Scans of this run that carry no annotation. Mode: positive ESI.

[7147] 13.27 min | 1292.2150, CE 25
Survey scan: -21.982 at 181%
strong (>30%): 644.594 670.609

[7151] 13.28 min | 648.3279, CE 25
strong (>30%): 264.268
medium (5-30%): 252.268 282.278 612.607 630.618

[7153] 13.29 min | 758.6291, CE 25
strong (>30%): 184.073
weak (<5%): 86.097 125.000 461.362

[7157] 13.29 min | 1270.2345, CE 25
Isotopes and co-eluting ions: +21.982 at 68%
strong (>30%): 264.268
medium (5-30%): 252.268 265.271 282.278 604.602 605.605 630.617 631.621
weak (<5%): 253.272 283.282 586.591 587.594 612.607 613.610

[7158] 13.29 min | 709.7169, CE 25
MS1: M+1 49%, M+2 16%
strong (>30%): 88.112
medium (5-30%): 264.268
weak (<5%): 604.602

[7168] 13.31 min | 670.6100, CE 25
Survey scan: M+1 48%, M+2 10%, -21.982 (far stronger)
strong (>30%): 670.610
weak (<5%): 167.644

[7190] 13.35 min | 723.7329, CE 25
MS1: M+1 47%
strong (>30%): 102.128
medium (5-30%): 264.268
weak (<5%): 604.604

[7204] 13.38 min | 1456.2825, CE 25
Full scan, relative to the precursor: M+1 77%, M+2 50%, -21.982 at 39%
strong (>30%): 834.677

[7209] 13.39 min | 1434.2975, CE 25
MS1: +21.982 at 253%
strong (>30%): 264.268 265.271
medium (5-30%): 184.073 252.266 282.277 614.620 615.621 632.633 633.636 786.627 794.688 795.693 812.641 813.632
weak (<5%): 261.790 283.283 547.051 547.152 617.644 670.605 785.623 787.600 811.633

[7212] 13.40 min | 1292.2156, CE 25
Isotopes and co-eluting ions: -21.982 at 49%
strong (>30%): 644.594 670.609

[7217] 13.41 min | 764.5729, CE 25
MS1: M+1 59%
strong (>30%): 102.128 623.503
medium (5-30%): 282.278
weak (<5%): 81.070 91.055 95.086 109.101 184.073 313.272 385.274

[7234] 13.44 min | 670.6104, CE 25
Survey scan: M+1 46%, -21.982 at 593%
strong (>30%): 670.610
weak (<5%): 606.617

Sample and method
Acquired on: Thermo Q Exactive Plus Orbitrap
Study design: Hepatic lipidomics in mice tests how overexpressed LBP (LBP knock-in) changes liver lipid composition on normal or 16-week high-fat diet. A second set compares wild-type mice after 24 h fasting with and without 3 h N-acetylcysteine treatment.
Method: positive mode, reversed phase C18
Run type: pooled QC
This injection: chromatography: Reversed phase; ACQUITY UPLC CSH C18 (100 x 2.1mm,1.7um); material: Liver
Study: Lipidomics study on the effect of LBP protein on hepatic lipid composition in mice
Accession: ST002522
